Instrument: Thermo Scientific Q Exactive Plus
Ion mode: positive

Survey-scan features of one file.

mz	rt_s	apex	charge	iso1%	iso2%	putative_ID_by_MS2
173.1650	51	4.4e6	-	-	-
98.9841	52	2.0e7	-	-	-
132.1019	54	5.4e8	1	0	-
86.0966	54	1.5e8	1	5	-	C5H12N+
133.1052	54	3.6e7	1	2	-
139.0502	54	9.0e6	-	-	-
124.0394	55	1.1e7	1	7	-
127.0502	55	4.6e6	1	5	-
120.0808	60	8.8e6	1	8	-
166.0864	61	1.7e7	1	9	-	C9H12NO2+
114.0914	64	5.4e6	-	-	-
131.1179	75	1.7e7	1	6	-
145.1335	76	4.9e8	1	8	-
150.0584	76	2.7e8	1	5	5	Methionine, C5H11NO2S [M+H]+
137.0457	76	2.6e8	1	6	13
118.0862	76	2.2e8	1	5	-
153.0407	76	1.9e8	1	5	-
124.0393	76	1.4e8	1	6	-
133.0318	76	7.0e7	1	5	4	C5H9O2S+
113.0345	76	4.0e7	1	3	-
128.1070	76	3.7e7	1	6	-
160.1333	76	3.5e7	1	9	-
230.1864	76	3.3e7	1	12	-
130.0863	76	3.2e7	1	7	-
187.1077	76	2.4e7	1	7	-
141.0659	76	2.2e7	1	6	-
217.1184	76	2.0e7	1	10	-	H-thr-pro-oh, C9H16N2O4 [M+H]+
130.0499	76	1.9e7	1	5	-
104.0528	76	1.6e7	-	-	-
204.0867	76	1.4e7	1	9	-
86.0966	76	1.4e7	1	5	-
212.1394	76	1.2e7	1	11	-	C10H18N3O2+
229.1548	76	1.2e7	1	9	-	C11H21N2O3+
231.0977	76	1.1e7	1	7	-
116.0706	76	8.7e6	1	5	-
283.0417	76	8.2e6	-	-	-
203.1391	76	6.7e6	1	9	-
123.0553	76	6.4e6	-	-	-
277.1758	76	6.1e6	1	13	-	C12H25N2O5+
307.1863	76	5.9e6	1	18	-
203.1026	76	5.7e6	-	-	-
162.0584	76	5.7e6	-	-	-
286.0968	76	5.6e6	-	-	-
174.0762	76	5.0e6	-	-	-	C7H12NO4+
102.0550	76	4.8e6	-	-	-
84.0810	76	4.7e6	1	3	-
173.0921	76	4.6e6	-	-	-
245.1133	77	7.1e6	-	-	-
227.1027	77	6.5e6	-	-	-
190.0710	79	5.7e6	1	8	-	N-acetyl-dl-glutamic acid, C7H11NO5 [M+H]+
182.0812	82	1.7e8	1	10	-
165.0547	82	3.0e7	1	9	-
136.0757	82	2.7e7	1	8	-	C8H10NO+
123.0440	82	1.0e7	1	7	-
119.0492	82	5.6e6	1	8	-
147.0441	82	4.7e6	1	10	-
159.1492	82	1.3e8	1	12	-
120.0808	83	5.6e6	1	8	-
166.0864	84	1.1e7	1	10	-	C9H12NO2+
142.1227	84	6.5e6	1	8	-
86.0966	86	6.8e7	-	-	-	C5H12N+
294.1183	88	8.5e6	1	12	1
101.0233	88	6.1e6	1	4	-
276.1078	88	5.3e6	1	12	2	C11H18NO7+
86.0966	89	1.4e8	-	-	-
289.0601	90	3.0e7	1	9	5
175.1078	90	4.7e6	1	8	-
86.0603	92	6.3e6	-	-	-
127.0503	93	5.1e6	-	-	-
86.0603	94	7.3e6	1	4	-
132.1019	97	4.8e8	1	0	-
86.0966	97	1.4e8	1	5	-
133.1052	97	3.2e7	1	2	-
127.0503	100	1.2e7	1	5	-
88.0759	108	7.5e6	-	-	-	C4H10NO+
151.0967	110	5.4e6	1	6	1
88.0758	118	4.5e7	-	-	-
88.0758	122	6.1e7	1	0	-
88.0758	125	6.9e7	1	0	-
114.0914	128	4.7e6	-	-	-
114.0914	132	4.7e6	-	-	-
100.0757	133	5.8e6	-	-	-
88.0758	135	8.0e6	-	-	-
100.0757	137	2.1e7	-	-	-
173.1286	140	5.1e6	1	8	-	N-(4-acetamidobutyl)acetamide, C8H16N2O2 [M+H]+
100.0757	144	1.2e8	-	-	-
120.0807	148	2.8e7	-	-	-
100.0756	153	2.0e8	1	7	-
120.0807	155	5.2e7	-	-	-
100.0756	156	2.7e8	1	0	-
101.0790	156	1.5e7	1	2	-
199.1440	156	4.9e6	1	12	-	C10H19N2O2+
166.0862	162	2.0e8	1	10	-	C9H12NO2+
120.0807	162	1.1e8	1	8	-
103.0542	162	7.4e6	1	9	-
114.0914	171	6.8e6	-	-	-
114.0914	173	7.0e6	-	-	-
114.0914	186	8.1e6	-	-	-
114.0914	191	8.3e6	-	-	-
114.0914	195	8.5e6	-	-	-
195.1227	203	1.6e7	1	9	1
240.1806	204	1.1e7	1	11	1
220.1181	205	2.1e7	1	10	1	pantothenic acid, C9H17NO5 [M+H]+
254.1598	211	7.7e6	1	10	1
114.0914	218	1.2e7	-	-	-
114.0914	225	1.4e7	-	-	-
325.0524	226	8.2e6	1	11	8
114.0914	229	1.5e7	-	-	-
187.1441	244	2.4e7	1	10	-	N-(5-acetamidopentyl)acetamide, C9H18N2O2 [M+H]+
114.0914	248	2.3e7	-	-	-
114.0914	258	2.5e7	-	-	-
298.1862	260	6.9e6	1	12	2
239.1489	269	6.0e7	1	11	1
284.2068	269	3.0e7	1	12	1
256.1754	269	2.1e7	1	11	1	C10H22O6 [M+NH4]+
205.0971	271	9.0e7	1	12	1
188.0705	271	5.9e7	1	12	-
114.0913	273	2.9e7	-	-	-
298.1860	273	1.5e7	1	13	2
253.1281	273	1.3e7	1	11	-
270.1547	273	1.1e7	1	10	1
229.1548	274	2.6e7	1	12	1
211.1078	294	8.4e6	1	10	-	C10H15N2O3+
342.2123	298	5.2e6	1	15	2
216.5542	298	4.8e6	2	14	-
388.1388	299	4.9e6	1	21	3
328.2329	302	2.2e7	1	15	2
300.2016	303	6.3e7	1	13	2	C12H26O7 [M+NH4]+
283.1751	303	3.6e7	1	13	2
114.0913	307	4.9e7	1	0	-
314.1809	308	2.1e7	1	13	2
342.2123	308	1.3e7	1	15	2
297.1545	308	7.7e6	1	13	2
114.0914	315	5.1e7	1	0	-
253.1647	315	4.5e6	1	11	-
130.1590	322	1.6e7	1	9	-
407.2387	328	7.9e6	1	20	3
344.2280	330	7.9e7	1	16	2	C14H30O8 [M+NH4]+
327.2014	330	2.2e7	1	14	2	C14H31O8+
372.2592	330	1.6e7	1	17	3
284.1705	334	7.9e6	1	12	2	C11H26NO7+
358.2073	336	2.5e7	1	16	3
386.2385	336	7.9e6	1	17	-
270.1498	336	7.1e6	1	13	1
341.1808	336	4.7e6	1	14	-
314.2174	344	5.0e6	1	13	2
388.2541	352	8.1e7	1	18	3
371.2277	352	1.6e7	1	17	3	C16H35O9+
472.0590	352	1.5e7	1	18	8
416.2852	352	1.2e7	1	19	3
114.0914	356	2.0e7	-	-	-
402.2333	359	2.0e7	1	18	3
215.1067	361	7.3e6	2	23	-
216.1144	363	1.1e7	2	21	-
171.5904	363	7.3e6	2	18	-
431.2211	363	5.3e6	1	23	3
328.1967	364	1.4e7	1	14	2
402.1548	364	7.4e6	1	22	3
422.2172	369	5.3e6	1	23	4
114.0914	371	1.8e7	-	-	-
432.2802	372	7.0e7	1	20	4
415.2536	372	1.5e7	1	18	3
460.3113	372	7.2e6	1	21	4
446.2595	379	2.0e7	1	21	4
346.1651	386	4.6e6	1	21	2
504.3376	389	5.1e6	1	25	5
476.3065	389	5.9e7	1	23	4
372.2229	389	1.8e7	1	17	3
459.2800	389	1.1e7	1	22	4
422.2172	390	6.0e6	1	23	4
490.2858	396	1.8e7	1	22	4
114.0913	403	1.5e7	-	-	-
520.3324	405	5.3e7	1	25	5	undecaethylene glycol, C22H46O12 [M+NH4]+
503.3060	405	1.2e7	1	23	5
416.2489	411	1.8e7	1	19	3
534.3118	413	1.6e7	1	25	5
323.1603	413	5.8e6	1	17	2
433.1129	419	1.3e7	1	24	4
547.3321	419	8.5e6	1	26	5
564.3588	420	4.4e7	1	27	6
114.0913	426	1.4e7	-	-	-
578.3380	428	1.4e7	1	28	6
460.2751	430	1.6e7	1	21	4	C19H42NO11+
114.0913	430	1.3e7	-	-	-
608.3847	433	4.1e7	1	29	7	HO-PEG13-OH, C26H54O14 [M+NH4]+
296.1831	433	9.1e6	2	29	-
304.6963	433	6.6e6	2	30	-
591.3583	433	6.2e6	1	29	7
622.3643	441	1.1e7	1	29	6
652.4110	445	2.5e7	1	32	8	C28H62NO15+
335.2226	445	2.5e7	2	31	-
326.7094	445	1.9e7	2	30	-
318.1962	445	1.5e7	2	31	-
504.3011	447	1.5e7	1	23	4
206.0813	449	4.8e6	1	11	-
114.0914	452	1.3e7	-	-	-
666.3903	453	8.6e6	1	31	8
342.2124	453	6.4e6	2	31	-
357.2357	456	4.4e7	2	34	-
348.7226	456	2.6e7	2	34	-
